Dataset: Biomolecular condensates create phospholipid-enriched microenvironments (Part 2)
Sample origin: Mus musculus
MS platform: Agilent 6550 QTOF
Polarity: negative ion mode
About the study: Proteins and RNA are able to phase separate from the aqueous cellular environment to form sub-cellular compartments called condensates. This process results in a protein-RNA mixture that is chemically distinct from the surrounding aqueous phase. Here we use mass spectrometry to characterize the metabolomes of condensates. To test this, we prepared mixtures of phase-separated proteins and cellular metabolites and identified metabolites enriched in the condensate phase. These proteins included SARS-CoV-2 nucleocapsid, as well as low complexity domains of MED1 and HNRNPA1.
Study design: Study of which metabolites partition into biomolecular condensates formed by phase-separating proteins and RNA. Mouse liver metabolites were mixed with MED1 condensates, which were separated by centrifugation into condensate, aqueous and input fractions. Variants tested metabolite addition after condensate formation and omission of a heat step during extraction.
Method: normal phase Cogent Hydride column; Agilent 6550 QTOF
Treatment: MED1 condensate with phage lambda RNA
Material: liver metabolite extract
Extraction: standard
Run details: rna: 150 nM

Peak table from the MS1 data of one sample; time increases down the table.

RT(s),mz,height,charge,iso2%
575,215.058,2.9e4,-,-
575,306.963,2.5e4,-,-
575,331.072,2.5e4,-,-
575,293.946,2.5e4,-,-
575,544.948,2.0e4,-,-
575,632.086,1.9e4,-,-
575,330.094,1.8e4,-,-
575,234.995,1.5e4,-,-
575,395.088,1.3e4,-,-
575,217.073,1.1e4,-,-
575,473.021,1.1e4,-,-
575,296.922,1.1e4,-,-
576,235.046,3.5e4,-,-
576,542.952,3.5e4,-,-
576,94.981,3.2e4,-,-
576,562.918,1.1e4,-,-
577,169.018,4.1e4,-,-
577,294.944,2.2e4,-,-
577,293.177,2.0e4,-,-
577,258.922,1.9e4,-,-
577,352.858,1.9e4,-,-
577,396.866,1.5e4,-,-
577,241.008,9.7e3,-,-
578,243.088,4.2e4,-,-
578,350.915,3.8e4,-,-
578,333.038,3.2e4,-,-
578,247.941,2.7e4,-,-
578,430.835,2.6e4,-,-
578,247.058,2.2e4,-,-
578,176.057,2.2e4,-,-
578,338.008,2.0e4,-,-
578,306.908,1.9e4,-,-
578,335.902,1.7e4,-,-
578,474.843,1.6e4,-,-
578,202.946,1.6e4,-,-
578,447.032,1.4e4,-,-
578,331.023,1.4e4,-,-
578,412.825,1.2e4,-,-
578,370.000,1.2e4,-,-
578,413.019,1.2e4,-,-
